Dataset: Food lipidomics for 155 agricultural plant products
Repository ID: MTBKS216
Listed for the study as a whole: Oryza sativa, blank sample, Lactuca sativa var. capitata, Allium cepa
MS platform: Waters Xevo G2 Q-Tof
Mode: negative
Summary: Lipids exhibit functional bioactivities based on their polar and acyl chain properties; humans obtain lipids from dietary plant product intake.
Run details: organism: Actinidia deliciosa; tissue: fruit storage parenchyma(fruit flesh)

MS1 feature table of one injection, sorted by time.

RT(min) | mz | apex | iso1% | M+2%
14.17 | 121.039 | 1.7e2 | - | -
14.18 | 109.037 | 3.6e2 | - | -
14.18 | 133.015 | 1.4e2 | - | -
14.18 | 182.837 | 1.2e2 | - | -
14.19 | 107.025 | 1.6e2 | - | -
14.20 | 178.976 | 1.4e2 | - | -
14.20 | 142.883 | 1.4e2 | - | -
14.21 | 279.910 | 4.5e2 | - | -
14.22 | 192.023 | 2.6e2 | - | -
14.22 | 100.932 | 1.0e2 | - | -
14.23 | 148.052 | 9.4e1 | - | -
14.23 | 318.721 | 1.1e2 | - | -
14.23 | 210.953 | 1.2e2 | - | -
14.24 | 137.005 | 3.2e2 | - | -
14.24 | 147.937 | 1.7e2 | - | -
14.24 | 122.037 | 1.6e2 | - | -
14.24 | 121.030 | 1.1e2 | - | -
14.25 | 107.029 | 1.8e2 | - | -
14.25 | 199.937 | 1.6e2 | - | -
14.26 | 278.735 | 3.1e2 | - | -
14.26 | 129.018 | 1.8e2 | - | -
14.26 | 318.716 | 1.4e2 | - | -
14.26 | 276.748 | 1.2e2 | - | -
14.26 | 235.915 | 1.8e2 | - | -
14.26 | 144.875 | 1.4e2 | - | -
14.27 | 144.882 | 2.4e2 | - | -
14.27 | 147.942 | 1.7e2 | - | -
14.27 | 107.024 | 1.5e2 | - | -
14.27 | 136.862 | 1.2e2 | - | -
14.27 | 106.042 | 2.3e2 | - | -
14.28 | 134.865 | 2.6e2 | - | -
14.28 | 155.953 | 2.2e2 | - | -
14.28 | 192.020 | 1.3e2 | - | -
14.28 | 132.023 | 1.4e2 | - | -
14.29 | 199.944 | 3.1e2 | - | -
14.30 | 144.878 | 3.0e2 | - | -
14.30 | 197.807 | 1.8e2 | - | -
14.31 | 221.846 | 4.1e2 | - | -
14.31 | 235.918 | 1.1e2 | - | -
14.31 | 142.883 | 2.3e2 | - | -
